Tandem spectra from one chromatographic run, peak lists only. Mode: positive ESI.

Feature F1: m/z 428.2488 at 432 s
133.094:5 145.095:10 147.110:9 159.110:6 199.140:8 213.154:11 227.131:6 227.169:6 245.143:12 254.191:7 255.200:6 355.247:100 356.250:28 357.253:9 373.259:7 393.193:8 411.202:23 412.204:6

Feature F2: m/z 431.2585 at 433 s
133.094:2 145.093:3 147.110:3 149.125:3 159.110:3 161.124:4 201.154:2 225.152:2 227.169:3 355.246:9 356.251:5 357.257:3 393.192:4 411.201:7 412.204:3 413.287:6 429.213:4 431.258:100

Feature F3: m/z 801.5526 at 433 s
245.142:4 337.236:4 355.248:100 356.250:22 357.255:4 373.257:40 374.260:8

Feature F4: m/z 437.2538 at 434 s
133.096:25 145.093:19 157.095:28 199.139:18 209.122:21 245.145:22 260.167:18 273.173:18 355.247:100 356.251:42 381.295:18 407.151:22 409.162:82 410.172:33 425.158:32 427.171:65 428.180:18 429.210:19

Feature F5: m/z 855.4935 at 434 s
201.154:7 355.245:20 356.252:7 373.254:9 381.302:7 413.284:7 414.283:100 415.283:16 431.295:6 432.290:56 433.292:9 447.230:61 448.234:17 450.297:7 463.195:7 465.231:9 483.235:6 855.497:23

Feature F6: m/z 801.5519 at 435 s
337.236:5 355.247:100 356.250:26 357.253:6 373.256:34 374.260:10

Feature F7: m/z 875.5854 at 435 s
355.247:37 356.250:8 373.256:35 374.260:7 381.300:10 395.278:6 399.306:11 413.286:100 414.287:35 415.292:7 417.317:12 418.323:8 431.296:58 432.297:19 433.300:9 450.302:6 470.365:5 472.287:8

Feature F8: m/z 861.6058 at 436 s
325.237:7 339.252:9 343.248:9 355.247:23 356.250:9 363.287:6 373.257:19 381.298:38 382.302:11 399.306:42 400.310:14 414.282:100 415.285:44 417.317:28 418.321:11 432.292:34 433.293:15 450.299:6

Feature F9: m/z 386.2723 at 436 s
95.081:25 96.085:3 97.096:6 109.096:44 110.098:5 123.110:15 144.095:15 145.044:5 165.156:30 166.158:4 183.165:31 184.167:4 189.154:2 197.182:3 225.173:2 309.189:2 327.201:5 386.271:100

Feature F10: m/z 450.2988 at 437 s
133.095:42 145.093:22 147.109:35 149.126:28 157.093:24 158.072:27 161.126:32 177.120:24 199.137:22 201.154:59 213.154:35 215.169:34 321.240:37 325.239:23 339.251:84 355.244:30 414.281:100 415.282:45

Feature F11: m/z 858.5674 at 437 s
325.238:8 339.252:8 343.246:11 355.246:29 373.256:20 381.296:28 382.305:8 399.307:27 414.280:100 415.283:19 417.316:14 432.289:43 433.294:11 447.228:27 448.234:11 465.226:7 855.484:7 856.487:10

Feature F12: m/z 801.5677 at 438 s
245.146:4 337.243:4 355.255:100 356.257:23 357.263:4 373.264:39 374.267:9

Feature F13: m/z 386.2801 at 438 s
93.067:3 95.082:29 96.084:6 109.098:40 110.099:5 123.113:12 144.098:19 145.046:5 159.112:3 165.158:29 166.163:4 169.097:2 183.118:3 183.169:31 184.172:6 189.159:3 327.205:6 386.279:100

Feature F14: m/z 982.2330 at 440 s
175.146:3 195.135:4 215.176:3 243.207:3 339.264:12 340.267:3 357.278:100 357.894:4 358.279:66 359.281:7 375.285:15 376.288:3

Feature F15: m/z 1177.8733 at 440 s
215.176:3 243.207:4 339.264:14 340.267:3 357.278:100 357.894:5 358.279:78 359.281:10 375.286:32 376.288:7 749.563:3

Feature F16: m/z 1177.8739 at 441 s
339.264:7 357.277:100 358.279:43 359.280:5 375.285:15 376.288:3

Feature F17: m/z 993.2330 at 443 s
175.148:3 215.177:3 221.155:5 247.168:3 287.140:4 339.266:8 355.263:11 356.262:6 357.279:100 358.281:26 359.285:6 373.272:13 374.274:4 375.293:7 397.270:32 398.274:10 415.280:41 416.284:15

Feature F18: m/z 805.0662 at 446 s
161.132:7 221.159:11 339.266:8 355.265:53 356.268:25 357.279:81 358.283:23 359.284:6 373.271:22 374.275:14 413.240:8 414.238:9 415.280:100 416.285:18 431.248:19 449.252:9 787.516:14 788.526:9

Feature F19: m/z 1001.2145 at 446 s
355.260:11 357.278:100 358.282:22 359.284:8 415.278:23 416.292:8 431.258:6 449.257:6 591.158:6 608.355:16 609.353:8 613.298:12 769.507:8 787.517:13 788.535:7 789.524:6 805.521:10 806.525:6

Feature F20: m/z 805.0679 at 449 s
135.116:7 149.136:7 195.135:6 339.265:9 355.262:39 356.267:19 357.280:79 358.280:22 359.287:6 373.275:15 392.314:6 413.233:15 415.280:100 416.281:35 431.245:15 449.261:20 787.520:18 788.524:11

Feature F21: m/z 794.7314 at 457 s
120.082:54 136.071:19 157.094:22 171.107:21 185.166:27 203.102:100 229.111:23 247.106:19 261.152:24 290.134:38 334.139:20 357.175:17 357.277:18 389.182:17 428.217:29 455.189:18 456.244:21 610.280:25

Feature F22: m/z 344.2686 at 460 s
95.080:7 107.047:5 109.099:8 122.053:8 129.073:8 144.096:24 145.100:7 162.107:8 183.169:27 194.018:4 201.179:10 251.107:6 257.175:4 278.926:5 285.195:45 286.200:17 302.167:4 344.268:100

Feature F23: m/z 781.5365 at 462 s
319.231:3 337.242:25 338.245:6 355.253:100 356.255:24 373.262:92 374.265:22 391.272:28 392.275:7

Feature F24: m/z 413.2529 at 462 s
119.082:8 133.095:8 135.109:9 147.116:8 149.128:12 159.108:8 161.126:10 181.116:9 185.123:8 227.172:8 241.183:8 337.242:11 338.243:8 355.250:18 356.255:15 357.260:9 411.206:23 413.251:100

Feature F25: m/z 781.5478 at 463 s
337.246:27 338.248:8 355.257:100 356.259:26 357.262:3 373.267:86 374.269:21 391.276:25 392.279:6

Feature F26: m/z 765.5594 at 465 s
149.129:6 247.166:8 275.197:8 319.239:7 337.250:28 338.252:10 339.263:7 355.260:94 356.261:26 357.275:100 358.279:24 373.269:69 374.272:23 375.283:7 391.280:29 392.282:8 475.165:14 476.170:12

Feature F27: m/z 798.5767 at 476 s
187.143:10 337.245:16 355.258:100 355.322:8 356.261:22 357.276:9 373.268:83 373.341:10 374.277:14 375.281:7 391.279:72 392.283:16 393.291:7 413.258:17 429.223:8 465.240:11 509.288:8 657.952:8

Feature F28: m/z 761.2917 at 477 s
241.128:12 242.138:3 299.134:14 300.137:6 457.153:8 458.161:3 475.164:100 476.166:28 477.170:5

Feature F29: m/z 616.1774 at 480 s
142.953:11 217.137:11 229.152:11 250.058:11 306.975:11 355.266:13 362.382:11 397.115:11 415.252:12 437.189:12 493.188:21 495.216:17 513.216:18 531.224:15 557.158:29 558.165:17 614.181:18 616.173:100

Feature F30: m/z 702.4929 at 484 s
109.099:5 119.085:9 151.074:7 191.072:6 240.271:8 252.268:10 253.273:8 268.260:12 270.278:95 271.281:12 288.289:100 289.295:29 436.044:5 437.195:8 453.156:5 537.297:7 699.346:22 700.358:12

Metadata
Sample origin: Homo sapiens
MS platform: maXis
Preparation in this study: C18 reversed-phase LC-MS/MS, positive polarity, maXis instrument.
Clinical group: inflammatory bowel disease
Material: stool
Method: C18 LC-MS/MS, positive mode, maXis
Data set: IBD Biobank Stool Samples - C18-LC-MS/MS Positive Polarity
